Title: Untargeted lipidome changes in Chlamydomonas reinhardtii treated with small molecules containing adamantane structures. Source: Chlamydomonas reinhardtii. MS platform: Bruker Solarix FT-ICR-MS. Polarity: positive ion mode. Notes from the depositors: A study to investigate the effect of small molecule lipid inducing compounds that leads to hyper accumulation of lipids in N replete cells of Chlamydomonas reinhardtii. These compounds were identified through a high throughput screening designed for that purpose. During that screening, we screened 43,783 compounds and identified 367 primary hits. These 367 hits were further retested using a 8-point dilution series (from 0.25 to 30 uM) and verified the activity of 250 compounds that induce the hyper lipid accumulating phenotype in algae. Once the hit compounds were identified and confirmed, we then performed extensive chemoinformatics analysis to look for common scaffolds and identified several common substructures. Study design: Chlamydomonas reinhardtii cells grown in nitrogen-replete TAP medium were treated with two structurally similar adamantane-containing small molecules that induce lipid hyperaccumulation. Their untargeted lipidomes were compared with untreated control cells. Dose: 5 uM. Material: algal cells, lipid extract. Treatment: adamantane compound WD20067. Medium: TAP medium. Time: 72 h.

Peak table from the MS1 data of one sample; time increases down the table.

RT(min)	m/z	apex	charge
27.78	195.924	3.5e6	-
27.78	261.223	2.3e6	-
27.78	959.695	2.3e6	1
27.78	156.545	1.9e6	-
27.78	1588.882	1.8e6	1
27.79	260.906	7.0e6	3
27.79	195.677	5.3e6	-
27.79	824.619	5.1e6	-
27.79	412.349	3.1e6	2
27.79	787.593	2.3e6	1
27.79	782.917	2.2e6	2
27.80	260.895	8.7e6	3
27.80	1936.201	5.8e6	-
27.80	1590.379	5.5e6	-
27.82	392.332	8.7e6	-
27.82	391.376	7.2e6	-
27.82	425.370	3.0e6	-
27.82	1640.121	2.3e6	-
27.82	810.663	2.2e6	-
27.82	1588.254	1.9e6	1
27.83	1644.735	3.8e6	1
27.83	788.638	3.2e6	-
27.83	1639.870	2.1e6	3
27.84	391.388	3.2e6	-
27.85	1640.406	6.1e6	1
27.85	1644.820	5.6e6	1
27.85	392.355	4.0e6	-
27.85	1590.269	2.5e6	-
27.85	1613.267	2.5e6	-
27.85	1641.202	2.3e6	-
27.86	1644.911	8.9e6	1
27.86	1644.482	4.2e6	1
27.86	1927.873	4.1e6	-
27.86	1682.908	2.0e6	1
27.87	763.590	6.2e6	-
27.87	1936.168	5.8e6	-
27.87	1613.376	5.3e6	1
27.87	1640.299	5.2e6	1
27.87	1927.839	4.3e6	-
27.87	1625.990	1.9e6	-
